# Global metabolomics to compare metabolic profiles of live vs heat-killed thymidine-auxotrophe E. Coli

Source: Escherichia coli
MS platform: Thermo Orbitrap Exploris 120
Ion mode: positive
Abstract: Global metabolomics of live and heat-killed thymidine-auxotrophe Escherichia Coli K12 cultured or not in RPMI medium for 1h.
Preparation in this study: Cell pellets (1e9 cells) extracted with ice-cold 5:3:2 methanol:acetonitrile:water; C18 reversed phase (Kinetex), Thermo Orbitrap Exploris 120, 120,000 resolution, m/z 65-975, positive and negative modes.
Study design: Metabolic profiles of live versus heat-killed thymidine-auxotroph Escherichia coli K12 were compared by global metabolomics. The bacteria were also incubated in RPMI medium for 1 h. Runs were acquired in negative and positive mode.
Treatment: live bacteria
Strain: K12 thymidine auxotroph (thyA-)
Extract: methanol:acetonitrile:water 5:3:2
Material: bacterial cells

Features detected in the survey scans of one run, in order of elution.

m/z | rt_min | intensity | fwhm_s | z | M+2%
614.811 | 0.59 | 6.4e5 | 1 | - | -
700.818 | 0.59 | 6.3e5 | 1 | - | -
886.761 | 0.59 | 6.2e5 | 1 | 1 | 18
818.773 | 0.59 | 6.1e5 | 1 | 1 | 24
794.812 | 0.59 | 5.7e5 | 1 | 1 | -
546.823 | 0.59 | 5.6e5 | 1 | - | -
828.806 | 0.59 | 5.3e5 | 1 | 1 | -
836.793 | 0.59 | 5.3e5 | 1 | - | -
658.837 | 0.59 | 5.2e5 | 1 | 1 | -
906.826 | 0.59 | 4.8e5 | 1 | 1 | -
776.793 | 0.59 | 4.6e5 | 1 | 1 | -
742.799 | 0.59 | 4.6e5 | 1 | 1 | -
820.819 | 0.59 | 4.5e5 | 1 | 1 | -
862.799 | 0.59 | 4.4e5 | 1 | 1 | -
810.786 | 0.59 | 4.1e5 | 1 | 1 | -
642.863 | 0.59 | 4.1e5 | 1 | - | -
676.857 | 0.59 | 3.9e5 | 1 | - | -
624.844 | 0.59 | 3.8e5 | 1 | - | -
904.780 | 0.59 | 3.5e5 | 1 | 1 | -
710.851 | 0.59 | 3.5e5 | 1 | - | -
744.845 | 0.59 | 3.5e5 | 1 | - | -
632.830 | 0.59 | 3.4e5 | 1 | - | -
896.793 | 0.59 | 3.3e5 | 1 | 1 | -
878.774 | 0.59 | 3.0e5 | 1 | - | -
844.780 | 0.59 | 2.9e5 | 1 | 1 | -
778.838 | 0.59 | 2.9e5 | 1 | - | -
674.811 | 0.59 | 2.9e5 | 1 | - | -
812.832 | 0.59 | 2.7e5 | 1 | - | -
616.856 | 0.59 | 2.7e5 | 2 | - | -
930.787 | 0.59 | 2.6e5 | 1 | - | -
964.781 | 0.59 | 2.5e5 | 1 | - | -
888.806 | 0.59 | 2.4e5 | 1 | 1 | -
834.748 | 0.59 | 2.3e5 | 1 | - | -
852.767 | 0.59 | 2.2e5 | 1 | - | -
328.885 | 0.59 | 2.0e5 | 1 | - | -
524.831 | 0.59 | 2.0e5 | 2 | - | -
761.320 | 0.59 | 1.7e5 | 1 | 2 | -
608.869 | 0.59 | 1.7e5 | 1 | - | -
880.819 | 0.59 | 1.7e5 | 1 | - | -
727.326 | 0.59 | 1.7e5 | 1 | 2 | -
753.333 | 0.59 | 1.6e5 | 1 | - | -
752.785 | 0.59 | 1.5e5 | 1 | - | -
693.333 | 0.59 | 1.5e5 | 1 | - | -
743.301 | 0.59 | 1.5e5 | 1 | 2 | -
72.317 | 0.59 | 1.4e5 | 1 | - | -
787.327 | 0.59 | 1.4e5 | 1 | - | -
829.308 | 0.59 | 1.4e5 | 1 | 2 | -
792.768 | 0.59 | 1.4e5 | 1 | - | -
660.806 | 0.59 | 1.3e5 | 2 | - | -
811.288 | 0.59 | 1.3e5 | 1 | - | -
685.345 | 0.59 | 1.3e5 | 1 | 2 | -
79.871 | 0.59 | 1.3e5 | 1 | - | -
616.808 | 0.59 | 1.3e5 | 1 | - | -
719.339 | 0.59 | 1.3e5 | 1 | - | -
863.301 | 0.59 | 1.2e5 | 1 | 2 | -
441.189 | 0.59 | 1.2e5 | 2 | - | -
70.542 | 0.59 | 1.1e5 | 1 | - | -
728.794 | 0.59 | 1.1e5 | 2 | - | -
651.352 | 0.59 | 1.1e5 | 1 | - | -
871.288 | 0.59 | 1.1e5 | 1 | - | -
108.949 | 0.59 | 1.1e5 | 1 | - | -
821.321 | 0.59 | 1.1e5 | 1 | 2 | -
796.781 | 0.59 | 9.7e4 | 2 | - | -
219.083 | 0.59 | 9.4e4 | 2 | - | -
905.282 | 0.59 | 9.1e4 | 1 | 2 | -
974.813 | 0.59 | 8.6e4 | 1 | - | -
78.096 | 0.59 | 8.6e4 | 1 | - | -
301.075 | 0.59 | 7.3e4 | 2 | - | -
948.807 | 0.59 | 7.1e4 | 1 | - | -
307.830 | 0.59 | 7.0e4 | 2 | - | -
677.359 | 0.59 | 6.8e4 | 1 | - | -
197.101 | 0.59 | 6.2e4 | 2 | - | -
185.115 | 0.59 | 5.8e4 | 2 | - | -
540.805 | 0.59 | 5.3e4 | 1 | - | -
196.961 | 0.59 | 4.7e4 | 2 | - | -
129.052 | 0.59 | 4.4e4 | 2 | - | -
643.365 | 0.59 | 4.2e4 | 1 | - | -
478.836 | 0.59 | 8.0e5 | 1 | - | -
274.873 | 0.59 | 7.5e5 | 1 | - | -
410.848 | 0.59 | 6.0e5 | 1 | - | -
124.923 | 0.59 | 4.2e5 | 1 | - | -
954.748 | 0.59 | 3.9e5 | 1 | - | -
708.806 | 0.59 | 3.7e5 | 1 | 1 | -
342.861 | 0.59 | 3.5e5 | 1 | - | -
309.226 | 0.59 | 3.4e5 | 1 | - | -
912.767 | 0.59 | 2.9e5 | 1 | - | -
766.760 | 0.59 | 2.7e5 | 1 | - | -
902.736 | 0.59 | 2.2e5 | 1 | - | -
784.780 | 0.59 | 2.2e5 | 1 | - | -
456.843 | 0.59 | 1.9e5 | 2 | - | -
425.215 | 0.59 | 1.8e5 | 2 | 1 | -
920.754 | 0.59 | 1.8e5 | 1 | - | -
698.773 | 0.59 | 1.7e5 | 1 | - | -
860.754 | 0.59 | 1.6e5 | 1 | - | -
192.910 | 0.59 | 1.6e5 | 1 | - | -
176.936 | 0.59 | 1.6e5 | 1 | - | -
592.818 | 0.59 | 1.3e5 | 2 | - | -
717.791 | 0.59 | 1.3e5 | 1 | - | -
412.846 | 0.59 | 1.2e5 | 1 | - | -
206.886 | 0.59 | 1.1e5 | 1 | - | -
724.780 | 0.59 | 1.1e5 | 1 | - | -
780.807 | 0.59 | 1.1e5 | 1 | - | -
590.849 | 0.59 | 1.0e5 | 1 | - | -
914.813 | 0.59 | 1.0e5 | 1 | - | -
864.768 | 0.59 | 8.8e4 | 1 | - | -
356.910 | 0.59 | 7.8e4 | 2 | - | -
799.790 | 0.59 | 7.6e4 | 1 | - | -
608.792 | 0.59 | 6.9e4 | 1 | - | -
365.194 | 0.59 | 6.0e4 | 2 | - | -
173.078 | 0.59 | 3.5e4 | 2 | - | -
147.113 | 0.60 | 1.0e6 | 1 | - | -
144.126 | 0.60 | 6.1e5 | 1 | - | -
320.868 | 0.60 | 2.9e5 | 2 | - | -
388.856 | 0.60 | 2.0e5 | 2 | - | -
216.923 | 0.60 | 1.9e5 | 1 | - | -
74.096 | 0.60 | 1.2e5 | 1 | - | -
472.817 | 0.60 | 9.6e4 | 2 | - | -
225.915 | 0.60 | 8.3e4 | 2 | - | -
277.114 | 0.60 | 8.0e4 | 1 | - | -
275.891 | 0.60 | 7.3e4 | 2 | - | -
203.223 | 0.60 | 6.3e4 | 2 | - | -
349.892 | 0.60 | 6.0e4 | 2 | - | -
69.045 | 0.60 | 5.7e4 | 4 | - | -
238.907 | 0.60 | 5.3e4 | 2 | - | -
122.058 | 0.60 | 4.8e4 | 2 | - | -
236.757 | 0.60 | 4.7e4 | 2 | - | -
193.131 | 0.60 | 4.5e4 | 2 | - | -
436.859 | 0.60 | 3.1e5 | 1 | - | -
352.898 | 0.60 | 2.4e5 | 1 | - | -
200.972 | 0.60 | 1.1e5 | 1 | - | -
171.993 | 0.60 | 6.2e4 | 1 | - | -
96.922 | 0.61 | 6.5e5 | 1 | - | -
134.045 | 0.61 | 5.2e5 | 1 | - | -
80.948 | 0.61 | 4.9e5 | 1 | - | -
178.009 | 0.61 | 2.4e5 | 1 | - | -
206.894 | 0.61 | 1.9e5 | 1 | - | -
147.076 | 0.61 | 1.7e5 | 1 | - | -
222.868 | 0.61 | 1.7e5 | 1 | - | -
82.945 | 0.61 | 1.6e5 | 1 | - | -
90.055 | 0.61 | 1.5e5 | 1 | - | -
208.891 | 0.61 | 1.3e5 | 1 | - | -
224.865 | 0.61 | 1.2e5 | 1 | - | -
164.128 | 0.61 | 9.5e4 | 1 | - | -
140.068 | 0.61 | 8.7e4 | 4 | - | -
169.058 | 0.61 | 8.4e4 | 1 | - | -
193.982 | 0.61 | 7.4e4 | 1 | - | -
297.968 | 0.61 | 6.8e4 | 1 | - | -
199.988 | 0.61 | 6.1e4 | 1 | - | -
283.019 | 0.61 | 4.3e4 | 1 | - | -
180.904 | 0.61 | 1.1e6 | 1 | - | -
270.101 | 0.61 | 9.6e5 | 1 | 1 | 4
130.050 | 0.61 | 4.5e5 | 2 | - | -
214.006 | 0.61 | 4.2e5 | 1 | - | -
112.051 | 0.61 | 4.2e5 | 1 | - | -
112.896 | 0.61 | 4.0e5 | 1 | - | -
222.889 | 0.61 | 3.7e5 | 2 | - | -
292.083 | 0.61 | 3.3e5 | 1 | - | -
150.113 | 0.61 | 3.2e5 | 1 | - | -
256.821 | 0.61 | 2.8e5 | 1 | - | -
296.821 | 0.61 | 2.6e5 | 2 | - | -
287.939 | 0.61 | 2.5e5 | 1 | - | -
271.965 | 0.61 | 2.3e5 | 1 | - | -
280.847 | 0.61 | 2.3e5 | 2 | - | -
272.795 | 0.61 | 2.1e5 | 1 | - | -
254.824 | 0.61 | 2.0e5 | 1 | - | -
138.907 | 0.61 | 1.7e5 | 2 | - | -
270.798 | 0.61 | 1.6e5 | 1 | - | -
282.844 | 0.61 | 1.5e5 | 2 | - | -
388.712 | 0.61 | 1.5e5 | 1 | - | -
240.860 | 0.61 | 1.3e5 | 2 | - | -
288.769 | 0.61 | 1.3e5 | 1 | - | -
356.777 | 0.61 | 1.3e5 | 2 | - | -
198.862 | 0.61 | 1.3e5 | 1 | - | -
354.780 | 0.61 | 1.3e5 | 2 | - | -
390.709 | 0.61 | 1.2e5 | 1 | - | -
314.064 | 0.61 | 1.2e5 | 1 | - | -
224.886 | 0.61 | 1.2e5 | 2 | - | -
330.753 | 0.61 | 1.2e5 | 1 | - | -
312.795 | 0.61 | 1.2e5 | 2 | - | -
114.893 | 0.61 | 1.2e5 | 1 | - | -
140.904 | 0.61 | 1.1e5 | 1 | - | -
249.983 | 0.61 | 1.1e5 | 1 | - | -
196.865 | 0.61 | 1.1e5 | 1 | - | -
414.736 | 0.61 | 1.1e5 | 2 | - | -
274.792 | 0.61 | 1.1e5 | 1 | - | -
345.898 | 0.61 | 1.1e5 | 2 | - | -
328.106 | 0.61 | 1.0e5 | 2 | - | -
286.772 | 0.61 | 1.0e5 | 1 | - | -
338.806 | 0.61 | 9.8e4 | 2 | - | -
314.779 | 0.61 | 9.7e4 | 1 | - | -
212.839 | 0.61 | 9.2e4 | 1 | - | -
406.683 | 0.61 | 8.9e4 | 1 | - | -
404.686 | 0.61 | 8.4e4 | 1 | - | -
332.750 | 0.61 | 8.4e4 | 1 | - | -
472.694 | 0.61 | 8.4e4 | 1 | - | -
340.803 | 0.61 | 8.3e4 | 2 | - | -
312.782 | 0.61 | 8.3e4 | 1 | - | -
308.056 | 0.61 | 8.2e4 | 1 | - | -
374.735 | 0.61 | 8.0e4 | 1 | - | -
386.715 | 0.61 | 8.0e4 | 1 | - | -
